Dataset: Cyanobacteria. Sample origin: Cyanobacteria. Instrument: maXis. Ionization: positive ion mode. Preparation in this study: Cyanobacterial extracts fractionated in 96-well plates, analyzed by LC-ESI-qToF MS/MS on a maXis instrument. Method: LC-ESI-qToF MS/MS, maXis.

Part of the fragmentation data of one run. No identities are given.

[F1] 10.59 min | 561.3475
406.2125 [24%]; 433.2013 [34%]
435.2479 [47%]; 436.2622 [24%]
447.2162 [37%]; 448.2148 [34%]
448.2523 [25%]; 461.2341 [30%]
473.1995 [29%]; 475.2101 [43%]
476.2253 [73%]; 487.2536 [37%]
492.2234 [31%]; 503.2100 [28%]
504.2462 [31%]; 505.2591 [44%]
506.2700 [33%]; 515.2252 [33%]
516.2427 [51%]; 517.2545 [27%]
532.2471 [100%]; 533.2532 [37%]
534.2548 [38%]; 535.2747 [91%]
535.2948 [43%]; 536.2828 [40%]
559.3826 [49%]; 559.4218 [28%]

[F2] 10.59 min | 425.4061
158.9575 [82%]; 239.1064 [75%]
242.8539 [91%]; 291.0359 [69%]
328.0436 [100%]; 343.1989 [65%]
357.1370 [84%]; 385.1599 [84%]
387.1270 [67%]; 392.1003 [82%]
403.2401 [85%]; 423.2609 [71%]

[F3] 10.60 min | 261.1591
160.0795 [52%]; 202.9337 [45%]
219.0972 [68%]; 239.0664 [50%]
258.2984 [60%]; 259.0215 [100%]
259.1753 [64%]

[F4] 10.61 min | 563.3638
158.9625 [12%]; 226.9501 [30%]
362.9260 [25%]; 430.9167 [19%]
433.2000 [37%]; 433.2313 [18%]
434.2042 [12%]; 434.2446 [31%]
435.2533 [69%]; 436.2548 [19%]
447.2167 [49%]; 448.2161 [14%]
448.2595 [14%]; 461.2321 [44%]
462.2399 [23%]; 490.2610 [15%]
506.2324 [14%]; 507.2773 [26%]
517.2582 [38%]; 518.2688 [15%]
532.2427 [12%]; 534.2617 [17%]
535.2749 [75%]; 535.3066 [97%]
536.2715 [49%]; 536.3023 [39%]
537.3146 [12%]; 561.2848 [100%]

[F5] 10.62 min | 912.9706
226.9489 [14%]; 227.9460 [4%]
228.0001 [4%]; 241.0957 [4%]
253.0764 [4%]; 270.2436 [6%]
271.2445 [4%]; 272.2550 [6%]
323.2388 [4%]; 362.9254 [4%]
364.9279 [4%]; 428.2796 [4%]
436.1823 [5%]; 442.3011 [6%]
479.2858 [4%]; 492.3965 [16%]
493.4006 [8%]; 494.4010 [4%]
494.5647 [100%]; 495.3335 [8%]
495.5667 [37%]; 496.5654 [17%]
496.5953 [7%]; 497.5635 [4%]
761.4023 [4%]; 909.6468 [5%]
910.5381 [4%]; 910.6249 [5%]

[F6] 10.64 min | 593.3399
147.0825 [7%]; 160.1176 [8%]
173.0824 [11%]; 184.8822 [7%]
252.8787 [10%]; 309.3197 [7%]
421.2371 [20%]; 447.2387 [7%]
452.2229 [10%]; 453.2438 [7%]
456.8394 [15%]; 461.2352 [8%]
475.2506 [12%]; 503.2445 [100%]
504.2455 [60%]; 505.2329 [10%]
521.2546 [8%]; 521.2894 [12%]
522.2640 [10%]; 536.2494 [8%]
547.2630 [10%]; 549.2889 [33%]
550.2866 [26%]; 551.2986 [10%]
565.2830 [10%]; 566.2800 [8%]
590.4387 [8%]; 591.4068 [7%]

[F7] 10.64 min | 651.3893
158.9635 [15%]; 235.1324 [26%]
237.1353 [28%]; 262.2995 [15%]
362.9258 [27%]; 422.2635 [16%]
430.9200 [15%]; 435.2564 [16%]
441.2947 [15%]; 463.2087 [20%]
464.2203 [18%]; 477.2375 [32%]
480.8125 [15%]; 492.2345 [25%]
504.7961 [18%]; 559.2641 [46%]
560.2687 [31%]; 561.2974 [20%]
562.2939 [25%]; 577.2848 [24%]
578.2880 [100%]; 579.2916 [46%]
585.2802 [18%]; 623.2947 [22%]
633.3010 [22%]; 634.3122 [20%]
648.4609 [15%]; 649.4544 [19%]

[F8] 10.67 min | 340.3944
122.1062 [5%]; 123.1310 [4%]
141.1419 [5%]; 176.9664 [6%]
199.1125 [7%]; 202.9957 [5%]
226.2430 [6%]; 273.1686 [5%]
303.3473 [5%]; 321.3503 [8%]
323.2201 [4%]; 338.3768 [15%]
340.3955 [100%]

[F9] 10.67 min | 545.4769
155.0857 [4%]; 184.9091 [4%]
199.1181 [5%]; 226.9094 [8%]
242.9890 [5%]; 243.1597 [4%]
266.0998 [4%]; 275.2317 [4%]
283.2903 [5%]; 293.1628 [4%]
419.3201 [7%]; 420.3456 [5%]
433.2541 [5%]; 458.3987 [4%]
461.8738 [4%]; 462.3060 [4%]
475.2684 [4%]; 487.2440 [4%]
488.3165 [4%]; 498.0757 [4%]
502.5643 [4%]; 510.9008 [6%]
516.3134 [5%]; 522.3275 [4%]
534.3136 [4%]; 543.4387 [4%]
543.5352 [5%]; 545.4742 [100%]

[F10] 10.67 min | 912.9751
158.9838 [21%]; 226.9803 [48%]
270.2784 [22%]; 289.3386 [21%]
301.2088 [21%]; 335.2234 [22%]
337.3658 [24%]; 362.9567 [22%]
370.8233 [20%]; 389.8056 [25%]
426.6553 [25%]; 430.9568 [29%]
437.8116 [22%]; 442.3471 [20%]
491.1530 [20%]; 492.4612 [100%]
493.4478 [42%]; 493.5819 [26%]
494.8252 [21%]; 495.3434 [23%]
497.6885 [21%]; 498.9458 [25%]
522.6484 [30%]; 552.3216 [21%]
591.3086 [21%]; 639.3566 [30%]
909.7427 [30%]; 910.7524 [25%]

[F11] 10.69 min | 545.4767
112.0367 [9%]; 127.0532 [7%]
158.9783 [7%]; 184.9037 [7%]
219.1389 [7%]; 243.9654 [7%]
259.0435 [7%]; 268.9612 [7%]
271.0019 [8%]; 320.8963 [12%]
349.1690 [7%]; 361.2318 [7%]
401.3881 [8%]; 405.2452 [7%]
419.3269 [11%]; 439.8244 [9%]
448.2427 [9%]; 448.3131 [7%]
476.3141 [9%]; 487.2971 [13%]
503.2372 [10%]; 504.3316 [7%]
509.4578 [7%]; 512.3820 [9%]
521.3592 [7%]; 524.8848 [7%]
543.4656 [7%]; 545.4786 [100%]

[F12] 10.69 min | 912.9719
73.0320 [22%]; 90.9800 [23%]
107.0625 [31%]; 147.1393 [30%]
189.0375 [23%]; 225.1728 [24%]
226.9763 [100%]; 270.2689 [22%]
270.2979 [23%]; 357.8806 [22%]
362.9646 [24%]; 430.9681 [37%]
441.3324 [29%]; 443.3417 [25%]
492.4552 [63%]; 493.4652 [31%]
495.3611 [22%]; 498.9480 [39%]
502.9291 [30%]; 551.5922 [25%]
566.9453 [27%]; 585.3226 [22%]
607.5543 [29%]; 615.3104 [22%]
631.3200 [36%]; 906.9250 [23%]
909.6346 [31%]; 909.7406 [59%]

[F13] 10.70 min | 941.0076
135.0241 [5%]; 152.1301 [6%]
158.9835 [4%]; 166.0979 [4%]
222.7778 [5%]; 226.9747 [13%]
241.0972 [5%]; 339.1888 [4%]
362.9705 [5%]; 442.3460 [4%]
487.3978 [4%]; 521.5364 [4%]
522.6528 [100%]; 523.1694 [4%]
523.4233 [4%]; 523.6569 [45%]
524.6653 [10%]; 524.7321 [4%]
524.8916 [4%]; 526.0916 [4%]
552.3076 [4%]; 573.3133 [4%]
587.5349 [4%]; 613.5590 [4%]
634.9434 [7%]; 700.3613 [4%]
745.4398 [4%]; 938.6835 [4%]

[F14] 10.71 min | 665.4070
158.9636 [34%]; 197.1246 [26%]
226.9498 [46%]; 245.0974 [26%]
247.0936 [28%]; 249.1615 [27%]
362.9218 [29%]; 430.9128 [26%]
448.2634 [26%]; 486.1898 [27%]
503.2630 [32%]; 513.2255 [46%]
544.4279 [25%]; 549.2843 [67%]
557.2916 [27%]; 559.2678 [100%]
560.2650 [64%]; 561.2755 [32%]
561.3205 [30%]; 577.2766 [36%]
587.2646 [83%]; 588.2574 [27%]
589.2679 [25%]; 590.2917 [28%]
608.1656 [26%]; 619.2894 [60%]
620.3009 [56%]; 663.4501 [27%]

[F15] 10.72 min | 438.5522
171.0070 [81%]; 186.2229 [95%]
214.2495 [46%]; 217.1752 [67%]
218.0647 [61%]; 219.0916 [61%]
233.0249 [84%]; 282.1688 [96%]
305.3385 [75%]; 311.0544 [77%]
315.1540 [67%]; 364.2553 [82%]
368.7817 [86%]; 392.7828 [100%]
436.3278 [63%]

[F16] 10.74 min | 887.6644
121.0067 [6%]; 133.0991 [8%]
134.9977 [6%]; 226.9510 [7%]
243.9374 [9%]; 265.9699 [7%]
294.9465 [8%]; 321.2519 [7%]
338.0602 [7%]; 442.2949 [8%]
466.5333 [100%]; 467.5354 [49%]
468.5415 [15%]; 472.8838 [7%]
473.3522 [6%]; 532.2047 [6%]
536.2480 [10%]; 543.3965 [6%]
549.2416 [16%]; 583.8724 [7%]
591.2537 [17%]; 608.2575 [14%]
609.2697 [56%]; 610.2665 [9%]
728.8028 [6%]; 754.7653 [8%]
871.6639 [7%]; 884.8338 [8%]

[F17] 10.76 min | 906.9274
84.0678 [12%]; 158.9672 [17%]
207.0601 [10%]; 226.9504 [75%]
288.9184 [9%]; 294.9199 [10%]
294.9438 [15%]; 362.9237 [27%]
427.3208 [11%]; 430.9168 [23%]
441.2901 [16%]; 441.4397 [11%]
481.2750 [12%]; 489.4337 [12%]
494.5649 [100%]; 495.5727 [20%]
504.5053 [14%]; 555.2548 [10%]
562.7882 [10%]; 566.8899 [15%]
634.2508 [11%]; 634.8803 [18%]
635.8657 [11%]; 639.1420 [11%]
702.8749 [13%]; 703.3175 [12%]
903.7942 [10%]; 904.5724 [11%]

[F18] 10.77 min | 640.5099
127.1540 [51%]; 158.9649 [65%]
200.9601 [53%]; 224.8916 [55%]
226.9511 [52%]; 236.1311 [55%]
250.2509 [52%]; 270.9793 [41%]
374.1635 [45%]; 410.2529 [48%]
430.3046 [44%]; 441.2473 [45%]
448.2775 [40%]; 509.4210 [49%]
515.3253 [41%]; 516.3393 [48%]
529.4044 [50%]; 603.1781 [44%]
604.3439 [44%]; 611.4351 [52%]
621.2267 [53%]; 631.6522 [69%]
636.9100 [54%]; 637.3108 [100%]
638.3038 [50%]; 638.4830 [41%]
638.7797 [40%]; 638.8200 [44%]

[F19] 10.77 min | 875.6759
157.0625 [12%]; 206.1247 [12%]
226.9537 [43%]; 228.9448 [11%]
252.8828 [12%]; 265.9673 [12%]
280.9067 [11%]; 430.9145 [20%]
441.2953 [40%]; 442.3007 [19%]
444.3254 [12%]; 453.2887 [13%]
455.3128 [36%]; 456.8295 [15%]
457.2754 [100%]; 457.3607 [27%]
458.2806 [56%]; 459.2722 [34%]
460.2741 [22%]; 465.2076 [13%]
498.9020 [19%]; 541.4187 [11%]
549.2684 [11%]; 591.2902 [11%]
714.5566 [12%]; 770.5756 [13%]
790.9654 [11%]; 873.6031 [13%]

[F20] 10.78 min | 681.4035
158.9608 [14%]; 226.9525 [18%]
263.1254 [26%]; 263.1624 [10%]
441.3087 [14%]; 465.2269 [16%]
466.2302 [14%]; 467.2420 [10%]
480.2557 [13%]; 492.2110 [14%]
503.2428 [43%]; 504.2416 [21%]
520.2906 [12%]; 548.2603 [10%]
549.2876 [61%]; 550.2886 [29%]
565.2828 [11%]; 575.2657 [25%]
580.3066 [12%]; 593.2736 [100%]
594.2778 [47%]; 595.2789 [30%]
596.2960 [12%]; 607.2871 [10%]
608.2831 [16%]; 631.2875 [12%]
649.2988 [16%]; 679.4446 [15%]

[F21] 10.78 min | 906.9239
184.8929 [12%]; 185.1790 [10%]
226.9503 [81%]; 226.9828 [12%]
227.9551 [12%]; 272.0780 [12%]
294.9403 [12%]; 315.1574 [11%]
354.9381 [10%]; 362.9241 [20%]
363.9229 [17%]; 419.8011 [11%]
421.0907 [12%]; 430.9132 [23%]
441.2997 [20%]; 442.2986 [10%]
476.2762 [11%]; 490.3811 [28%]
494.5670 [100%]; 543.2312 [11%]
566.8782 [13%]; 568.5396 [13%]
634.8763 [24%]; 702.8674 [27%]
736.8864 [10%]; 778.5890 [12%]
838.8057 [10%]; 904.5718 [18%]

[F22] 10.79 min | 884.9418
226.9513 [6%]; 227.9553 [5%]
269.8471 [5%]; 327.2771 [5%]
352.7966 [5%]; 417.0085 [5%]
417.2443 [5%]; 441.2971 [14%]
442.3019 [12%]; 456.8468 [5%]
466.5352 [100%]; 467.5344 [40%]
471.0180 [5%]; 491.3475 [5%]
532.2544 [5%]; 549.2416 [7%]
559.2485 [5%]; 568.2264 [6%]
575.1357 [5%]; 591.2581 [15%]
607.2490 [5%]; 608.2591 [11%]
609.2755 [16%]; 610.2682 [15%]
610.9967 [5%]; 611.2718 [5%]
702.8853 [6%]; 850.0966 [5%]

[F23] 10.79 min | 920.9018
200.9518 [9%]; 216.9203 [8%]
225.1186 [9%]; 226.9509 [17%]
227.9482 [9%]; 294.9284 [8%]
348.9941 [8%]; 385.2781 [9%]
430.9078 [11%]; 438.5004 [8%]
441.2954 [100%]; 442.3000 [41%]
484.2751 [10%]; 490.3907 [8%]
498.8990 [14%]; 501.3971 [15%]
502.3911 [8%]; 502.4953 [8%]
506.4251 [8%]; 508.5777 [14%]
552.2678 [19%]; 567.2543 [8%]
639.2922 [9%]; 649.9143 [8%]
704.7067 [8%]; 821.3082 [9%]
833.8349 [10%]; 884.3215 [8%]

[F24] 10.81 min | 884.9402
140.1753 [7%]; 200.9485 [9%]
226.9474 [12%]; 244.9208 [6%]
284.1779 [7%]; 334.8334 [6%]
337.1316 [6%]; 394.8875 [6%]
430.9205 [7%]; 441.2955 [20%]
464.4047 [12%]; 466.5327 [100%]
467.5372 [28%]; 524.8184 [10%]
531.2308 [8%]; 549.2412 [16%]
549.3328 [9%]; 550.2482 [7%]
591.2605 [20%]; 592.2655 [8%]
592.2994 [7%]; 608.2523 [8%]
608.9014 [6%]; 609.2639 [24%]
610.2776 [11%]; 678.5888 [6%]
700.7430 [6%]; 869.5798 [9%]

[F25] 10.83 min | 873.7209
158.9836 [16%]; 226.9769 [38%]
320.8887 [11%]; 328.3040 [11%]
362.9720 [22%]; 406.3329 [9%]
420.1491 [12%]; 430.9553 [23%]
441.3463 [54%]; 442.3559 [13%]
443.3513 [14%]; 453.3450 [17%]
455.3625 [100%]; 456.3728 [21%]
457.3190 [56%]; 458.3248 [14%]
504.3643 [10%]; 565.3131 [10%]
566.9478 [13%]; 598.5922 [10%]
703.9443 [10%]; 769.6390 [12%]
770.6562 [10%]; 870.6461 [11%]
870.9926 [10%]; 871.6388 [16%]
871.6893 [13%]; 871.7698 [15%]

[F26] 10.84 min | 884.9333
106.9660 [26%]; 158.9801 [22%]
184.9039 [25%]; 193.0378 [29%]
226.9735 [48%]; 306.9361 [23%]
382.8708 [24%]; 395.0979 [24%]
404.9669 [22%]; 408.4619 [26%]
425.2640 [22%]; 427.2570 [24%]
437.9951 [28%]; 442.3475 [23%]
447.3204 [28%]; 474.9091 [27%]
524.9022 [23%]; 537.2953 [25%]
548.2986 [41%]; 549.3112 [29%]
589.5741 [25%]; 591.3331 [76%]
609.3314 [100%]; 610.3229 [45%]
667.7894 [30%]; 729.6107 [24%]
881.6883 [36%]; 882.2714 [24%]

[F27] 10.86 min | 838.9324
66.9985 [15%]; 158.9788 [22%]
177.0047 [10%]; 202.1784 [13%]
216.9509 [16%]; 226.9774 [100%]
313.2106 [10%]; 336.9625 [11%]
362.9662 [11%]; 363.9706 [10%]
421.2979 [10%]; 430.2465 [10%]
430.9639 [33%]; 441.3476 [41%]
442.3505 [19%]; 531.4728 [10%]
561.2814 [11%]; 566.9517 [13%]
567.9543 [13%]; 579.5340 [10%]
629.9899 [10%]; 634.9559 [25%]
698.7080 [10%]; 702.9482 [24%]
703.9533 [20%]; 715.9160 [11%]
770.9318 [10%]; 771.9516 [15%]

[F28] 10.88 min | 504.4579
119.0928 [17%]; 173.1352 [14%]
184.8968 [13%]; 186.9004 [15%]
196.0342 [14%]; 226.9592 [13%]
262.0874 [18%]; 302.1762 [14%]
311.9296 [15%]; 315.2039 [14%]
321.1822 [15%]; 321.8579 [14%]
334.2124 [14%]; 369.0046 [17%]
381.2026 [16%]; 388.8523 [21%]
388.9439 [13%]; 390.8538 [13%]
437.2360 [18%]; 441.2380 [12%]
441.3038 [36%]; 467.9530 [15%]
501.2504 [22%]; 501.2843 [17%]
501.3975 [65%]; 502.3492 [38%]
502.3878 [25%]; 502.4984 [100%]

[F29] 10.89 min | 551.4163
107.0821 [20%]; 193.8889 [32%]
226.9499 [46%]; 231.1398 [20%]
243.9479 [25%]; 248.0871 [25%]
293.1767 [24%]; 299.3658 [20%]
305.2074 [19%]; 310.8343 [22%]
345.2128 [20%]; 416.9037 [20%]
420.7893 [23%]; 441.2919 [82%]
442.3172 [36%]; 448.2744 [20%]
455.3116 [35%]; 459.2244 [24%]
461.9409 [19%]; 483.3392 [24%]
520.5731 [27%]; 521.2796 [31%]
522.2864 [30%]; 548.4631 [36%]
549.2853 [100%]; 549.3538 [23%]
549.5310 [28%]; 551.4202 [38%]

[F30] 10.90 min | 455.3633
124.0866 [67%]; 171.0014 [65%]
186.2198 [56%]; 234.2595 [56%]
261.0304 [53%]; 303.7022 [65%]
318.9197 [53%]; 320.8672 [55%]
329.1834 [62%]; 372.9124 [80%]
388.9105 [67%]; 413.2663 [61%]
452.3391 [56%]; 453.2241 [58%]
453.3016 [91%]; 453.4784 [100%]
453.6733 [53%]

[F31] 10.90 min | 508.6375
129.9857 [10%]; 158.9633 [9%]
197.1326 [9%]; 226.9474 [19%]
233.0883 [9%]; 245.9588 [10%]
262.9078 [9%]; 270.3126 [16%]
273.1385 [8%]; 279.7231 [9%]
284.3085 [14%]; 306.8925 [17%]
328.1948 [11%]; 393.3384 [10%]
439.1292 [18%]; 441.2937 [100%]
442.3036 [42%]; 464.2083 [9%]
465.5256 [15%]; 468.5018 [10%]
474.3352 [8%]; 491.7386 [10%]
505.3832 [18%]; 505.4163 [9%]
505.4745 [8%]; 506.3252 [14%]
506.3592 [8%]; 506.5572 [10%]

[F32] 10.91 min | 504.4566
145.0975 [25%]; 156.1580 [20%]
158.9659 [26%]; 184.8882 [57%]
187.8884 [23%]; 202.8996 [25%]
227.9486 [20%]; 301.1803 [22%]
312.2941 [28%]; 320.8661 [30%]
322.8626 [22%]; 326.3478 [22%]
329.1581 [20%]; 371.1006 [24%]
371.1697 [27%]; 375.2643 [22%]
381.1905 [20%]; 441.2002 [24%]
441.2990 [33%]; 458.2928 [23%]
471.5523 [23%]; 485.0490 [26%]
486.3341 [22%]; 494.7752 [28%]
501.2594 [29%]; 501.3925 [42%]
502.3938 [26%]; 502.4920 [100%]

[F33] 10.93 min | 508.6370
184.8888 [11%]; 195.8354 [19%]
226.9533 [28%]; 242.2772 [12%]
252.2629 [11%]; 256.1531 [11%]
256.2646 [11%]; 256.2996 [19%]
261.0883 [13%]; 270.3106 [22%]
271.3260 [14%]; 273.9450 [14%]
284.3320 [19%]; 306.9014 [13%]
308.8675 [12%]; 334.2653 [12%]
372.1541 [14%]; 373.1623 [11%]
434.2883 [14%]; 437.2424 [11%]
439.1422 [13%]; 441.2971 [100%]
442.2990 [20%]; 451.3619 [13%]
470.2265 [16%]; 470.7963 [13%]
474.8035 [24%]; 505.3298 [15%]

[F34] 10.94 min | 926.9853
107.0466 [8%]; 174.9380 [7%]
203.0244 [6%]; 226.9482 [31%]
321.8693 [7%]; 326.8586 [8%]
366.9069 [8%]; 387.9221 [9%]
430.9189 [7%]; 442.2935 [8%]
475.3718 [7%]; 491.3460 [7%]
492.4021 [7%]; 494.5650 [100%]
495.5665 [21%]; 496.5623 [7%]
496.6540 [8%]; 506.3654 [6%]
507.4094 [6%]; 508.5829 [20%]
509.5797 [12%]; 510.3185 [6%]
567.0772 [7%]; 573.2502 [7%]
635.2470 [8%]; 731.8484 [7%]
742.2260 [7%]; 864.7910 [7%]

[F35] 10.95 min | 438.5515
100.0727 [57%]; 212.2412 [63%]
214.2492 [56%]; 217.0991 [76%]
226.9617 [54%]; 242.2759 [53%]
273.1721 [56%]; 284.7054 [57%]
301.1662 [68%]; 315.1590 [100%]
360.3387 [52%]; 371.1586 [50%]
371.8535 [59%]; 372.1797 [60%]
373.1979 [54%]; 376.7163 [71%]
421.1925 [52%]; 428.3871 [59%]
436.1162 [57%]; 436.4944 [60%]

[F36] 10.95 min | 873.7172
109.0992 [4%]; 226.9492 [15%]
227.9552 [6%]; 228.9629 [4%]
315.1533 [11%]; 388.9586 [4%]
430.9115 [6%]; 438.5049 [8%]
439.5000 [7%]; 440.5027 [4%]
441.2975 [77%]; 442.3006 [27%]
443.3039 [7%]; 453.3149 [4%]
455.1339 [5%]; 455.3119 [100%]
456.3125 [30%]; 457.2686 [4%]
481.5589 [4%]; 565.2034 [4%]
566.8867 [4%]; 673.4052 [4%]
702.8850 [4%]; 769.5608 [8%]
770.8335 [5%]; 869.6694 [6%]
870.6590 [4%]; 871.6691 [4%]

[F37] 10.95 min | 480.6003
136.0754 [14%]; 157.0999 [15%]
179.1062 [13%]; 226.9453 [11%]
256.2630 [13%]; 256.3003 [14%]
259.2079 [12%]; 259.2848 [12%]
271.3037 [14%]; 276.1571 [14%]
284.2958 [13%]; 295.8982 [17%]
326.3415 [20%]; 328.3615 [16%]
343.1222 [12%]; 371.0288 [12%]
377.2186 [13%]; 412.1214 [12%]
427.7447 [13%]; 433.3360 [12%]
435.8585 [12%]; 436.3323 [11%]
441.2987 [100%]; 441.8998 [15%]
442.2948 [41%]; 442.3288 [23%]
448.0753 [12%]; 471.3288 [13%]

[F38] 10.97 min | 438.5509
111.1140 [41%]; 167.0838 [34%]
173.1367 [38%]; 202.9930 [38%]
213.9836 [34%]; 214.2505 [72%]
232.8936 [43%]; 237.8183 [35%]
242.2767 [35%]; 245.1041 [33%]
259.1749 [56%]; 270.3152 [32%]
271.7586 [53%]; 301.1823 [39%]
315.1542 [32%]; 340.3654 [32%]
346.3616 [34%]; 361.4111 [41%]
368.2496 [33%]; 371.1599 [100%]
374.7976 [36%]; 379.2183 [35%]
403.3315 [36%]; 403.7233 [54%]
418.6788 [34%]; 433.0078 [32%]
436.2310 [40%]; 436.7258 [51%]

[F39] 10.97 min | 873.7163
158.9590 [6%]; 171.0091 [3%]
226.9502 [11%]; 294.9325 [4%]
315.1486 [5%]; 320.8593 [3%]
329.1697 [5%]; 340.2222 [4%]
362.9334 [3%]; 400.6859 [3%]
430.9042 [6%]; 438.5022 [16%]
439.4970 [9%]; 441.2954 [93%]
442.2976 [29%]; 443.3002 [6%]
455.3097 [100%]; 456.3139 [25%]
457.3162 [4%]; 458.3520 [3%]
479.3455 [4%]; 586.4956 [3%]
702.8634 [4%]; 769.5539 [5%]
797.2888 [4%]; 840.4996 [3%]
871.6570 [5%]

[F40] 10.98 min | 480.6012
123.1152 [11%]; 135.0091 [11%]
149.0191 [10%]; 174.9380 [12%]
226.9519 [17%]; 228.2700 [10%]
230.2558 [15%]; 254.2897 [10%]
255.2999 [15%]; 256.2577 [13%]
256.2867 [14%]; 258.2722 [12%]
268.3083 [12%]; 270.3202 [10%]
281.7937 [11%]; 284.2914 [11%]
337.2041 [12%]; 351.6933 [12%]
382.9947 [12%]; 394.2148 [12%]
395.1874 [10%]; 434.3376 [13%]
438.4660 [13%]; 441.2943 [100%]
442.2990 [38%]; 464.4480 [12%]
478.2524 [11%]; 478.8533 [11%]

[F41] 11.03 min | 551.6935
122.0935 [19%]; 123.1138 [16%]
233.9108 [13%]; 236.2389 [14%]
239.0707 [18%]; 254.2915 [16%]
273.1401 [24%]; 282.3184 [21%]
282.9895 [14%]; 298.3073 [16%]
298.3550 [14%]; 310.2909 [18%]
347.0013 [16%]; 351.0019 [14%]
411.3280 [17%]; 447.2234 [15%]
448.2158 [13%]; 449.3204 [14%]
455.3094 [100%]; 456.3170 [15%]
521.2896 [20%]; 534.5804 [19%]
543.8683 [17%]; 548.2818 [20%]
548.3237 [15%]; 548.8318 [20%]
549.2235 [14%]; 549.3516 [16%]

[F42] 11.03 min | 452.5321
128.1415 [48%]; 180.9841 [44%]
181.9868 [49%]; 184.8929 [46%]
226.9474 [47%]; 256.2613 [52%]
284.2983 [100%]; 311.2979 [55%]
315.1123 [53%]; 315.1640 [67%]
319.0175 [66%]; 323.2866 [46%]
331.7649 [45%]; 385.1815 [47%]
399.3592 [52%]; 411.0004 [62%]
413.2718 [44%]; 413.7526 [44%]
414.9720 [44%]; 416.0024 [46%]
430.6900 [48%]; 436.2797 [58%]
440.7264 [75%]; 447.9630 [52%]
450.5023 [38%]

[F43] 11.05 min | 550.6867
116.1011 [26%]; 130.1561 [32%]
131.9765 [24%]; 138.0394 [26%]
141.1360 [31%]; 151.1186 [32%]
188.9868 [24%]; 210.1124 [29%]
270.9724 [34%]; 298.3435 [24%]
342.2191 [29%]; 435.2172 [28%]
435.2478 [45%]; 445.2440 [28%]
451.3371 [30%]; 452.1111 [25%]
452.4751 [27%]; 455.3127 [100%]
465.2600 [24%]; 468.5412 [29%]
481.2575 [35%]; 485.0847 [29%]
485.2776 [25%]; 490.2664 [27%]
491.9821 [25%]; 534.5632 [26%]
545.0593 [24%]; 548.3226 [40%]

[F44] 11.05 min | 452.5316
111.0178 [52%]; 113.9390 [49%]
125.9536 [65%]; 158.9660 [66%]
174.9435 [55%]; 187.0357 [52%]
189.0197 [51%]; 200.1904 [45%]
219.8079 [45%]; 222.0146 [46%]
228.2295 [100%]; 229.2367 [78%]
250.8807 [44%]; 284.2854 [73%]
319.1156 [56%]; 321.0454 [49%]
329.1724 [54%]; 332.4126 [62%]
385.1812 [56%]; 385.2344 [45%]
391.9666 [50%]; 412.2683 [40%]
413.2974 [50%]; 430.9122 [48%]

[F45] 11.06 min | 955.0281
158.9581 [5%]; 226.9491 [15%]
427.4273 [6%]; 430.9235 [4%]
432.1349 [6%]; 435.2059 [4%]
455.3041 [11%]; 457.3055 [5%]
467.2282 [5%]; 494.5722 [7%]
506.8766 [5%]; 509.5596 [5%]
518.6522 [5%]; 520.5719 [8%]
521.5660 [5%]; 522.5936 [100%]
522.7166 [6%]; 523.5980 [63%]
524.6101 [16%]; 536.2255 [5%]
548.9739 [5%]; 587.4709 [5%]
634.8811 [5%]; 719.8406 [5%]
819.3914 [5%]; 887.3229 [5%]
951.5536 [6%]; 952.6386 [6%]

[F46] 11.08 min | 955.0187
158.9625 [8%]; 200.9543 [6%]
226.9508 [20%]; 235.1655 [5%]
273.1423 [5%]; 293.1791 [5%]
336.9269 [5%]; 343.2067 [5%]
352.8036 [6%]; 414.9662 [5%]
430.9107 [8%]; 455.3107 [12%]
502.8969 [6%]; 504.7955 [5%]
520.5693 [5%]; 522.5962 [100%]
523.5999 [41%]; 523.7911 [5%]
533.4872 [5%]; 597.2895 [7%]
616.3203 [5%]; 641.2513 [5%]
650.8777 [5%]; 660.8264 [5%]
787.8365 [5%]; 825.3787 [5%]
864.7807 [5%]; 942.6589 [6%]

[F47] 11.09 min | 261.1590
97.0987 [50%]; 102.0071 [55%]
105.0649 [45%]; 122.0601 [74%]
126.0656 [57%]; 178.9863 [44%]
190.9746 [100%]; 212.7982 [78%]
231.0998 [44%]; 233.1465 [55%]
243.8850 [59%]; 259.0220 [45%]
259.0988 [46%]; 259.1298 [62%]
259.2090 [61%]; 259.2827 [50%]

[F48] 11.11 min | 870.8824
126.0477 [9%]; 148.0784 [10%]
158.9913 [9%]; 225.1005 [8%]
226.9498 [36%]; 227.9551 [8%]
241.1762 [9%]; 243.9383 [10%]
256.9665 [9%]; 367.0678 [8%]
393.8881 [7%]; 394.2555 [9%]
401.9550 [9%]; 430.9114 [17%]
431.9207 [8%]; 438.5040 [41%]
439.5046 [16%]; 441.2945 [100%]
442.2982 [26%]; 444.3336 [7%]
455.3111 [75%]; 456.3154 [28%]
498.8889 [10%]; 566.8819 [15%]
569.4172 [8%]; 769.5526 [14%]
770.5649 [16%]; 852.7495 [8%]

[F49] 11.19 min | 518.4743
151.1139 [21%]; 170.9551 [28%]
226.9551 [43%]; 243.9473 [28%]
256.7625 [27%]; 263.1317 [26%]
266.0939 [24%]; 270.3180 [100%]
332.8305 [24%]; 356.3416 [29%]
371.1745 [28%]; 383.0779 [23%]
383.2337 [23%]; 384.0991 [26%]
384.8849 [21%]; 405.0815 [36%]
419.9845 [28%]; 441.2967 [48%]
451.3800 [21%]; 468.4686 [21%]
477.0060 [21%]; 489.3069 [27%]
492.8307 [33%]; 499.4401 [21%]
515.3541 [31%]; 515.4129 [36%]
515.5382 [23%]; 515.7969 [22%]

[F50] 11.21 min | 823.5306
133.1034 [13%]; 135.1067 [14%]
138.0629 [18%]; 146.9762 [15%]
150.9377 [15%]; 158.9587 [14%]
226.9488 [49%]; 271.1599 [16%]
346.7740 [14%]; 352.7851 [17%]
359.1457 [18%]; 368.8773 [15%]
378.3093 [14%]; 387.2547 [14%]
409.3543 [14%]; 455.2951 [16%]
461.2468 [14%]; 472.8291 [15%]
498.8922 [18%]; 519.2510 [14%]
524.8395 [15%]; 535.2682 [100%]
536.2688 [33%]; 537.2753 [17%]
684.9762 [14%]; 687.4108 [14%]
708.3243 [18%]; 823.5237 [24%]

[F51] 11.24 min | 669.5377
123.1643 [26%]; 133.9896 [28%]
158.9639 [40%]; 226.9524 [100%]
234.7907 [27%]; 265.9676 [23%]
272.6990 [24%]; 283.2575 [22%]
286.2491 [23%]; 311.2950 [53%]
330.2181 [27%]; 362.9225 [26%]
430.9109 [27%]; 457.3917 [23%]
529.8080 [25%]; 551.4260 [21%]
593.2896 [23%]; 632.5135 [23%]
640.4579 [23%]; 640.9301 [24%]
653.0692 [22%]; 655.2274 [27%]
659.0139 [27%]; 666.9658 [22%]
667.0091 [23%]; 667.2767 [23%]
667.3320 [40%]; 667.4114 [58%]
